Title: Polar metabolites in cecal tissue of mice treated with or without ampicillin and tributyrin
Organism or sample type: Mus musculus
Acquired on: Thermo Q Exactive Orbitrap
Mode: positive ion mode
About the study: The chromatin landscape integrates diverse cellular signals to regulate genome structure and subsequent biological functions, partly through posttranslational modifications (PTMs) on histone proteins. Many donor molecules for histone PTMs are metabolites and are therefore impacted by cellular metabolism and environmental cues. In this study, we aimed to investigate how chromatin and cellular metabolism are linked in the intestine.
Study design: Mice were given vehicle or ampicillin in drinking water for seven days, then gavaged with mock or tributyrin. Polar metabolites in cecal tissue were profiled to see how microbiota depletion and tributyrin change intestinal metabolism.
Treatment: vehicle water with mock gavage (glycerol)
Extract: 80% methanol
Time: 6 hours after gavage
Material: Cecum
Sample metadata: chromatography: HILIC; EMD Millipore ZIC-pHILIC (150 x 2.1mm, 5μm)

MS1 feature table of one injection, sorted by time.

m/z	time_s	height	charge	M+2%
277.089	730	1.1e5	-	-
145.097	730	8.2e4	-	-
115.086	730	7.9e4	-	-
278.613	730	7.5e4	-	-
73.076	730	6.4e4	-	-
101.107	730	5.4e4	-	-
556.219	730	5.9e4	1	-
130.086	732	3.8e5	-	-
213.123	732	2.5e5	-	-
138.068	732	1.9e5	-	-
102.102	732	1.4e5	-	-
101.617	732	7.9e4	-	-
202.228	733	5.1e5	-	-
112.087	733	2.6e5	-	-
257.153	733	1.8e5	-	-
70.065	733	1.7e5	-	-
116.107	733	1.0e5	-	-
272.113	733	7.1e4	-	-
117.138	733	5.8e4	-	-
159.149	733	5.8e4	-	-
173.128	733	5.6e4	-	-
121.076	733	5.6e4	-	-
94.065	733	5.5e4	-	-
339.264	735	9.9e4	-	-
118.122	735	9.6e4	-	-
217.191	735	5.5e4	-	-
284.197	737	5.2e5	1	-
168.065	737	3.2e5	1	-
58.065	737	2.8e5	-	-
300.165	737	1.2e5	-	-
133.097	737	8.5e4	-	-
261.144	737	5.9e4	-	-
203.231	737	5.4e4	-	-
120.102	739	6.9e5	-	-
176.128	739	3.8e5	-	-
117.102	739	1.5e5	-	-
128.953	739	9.4e4	-	-
201.123	739	7.8e4	-	-
353.197	741	6.6e4	-	-
167.081	741	6.5e4	-	-
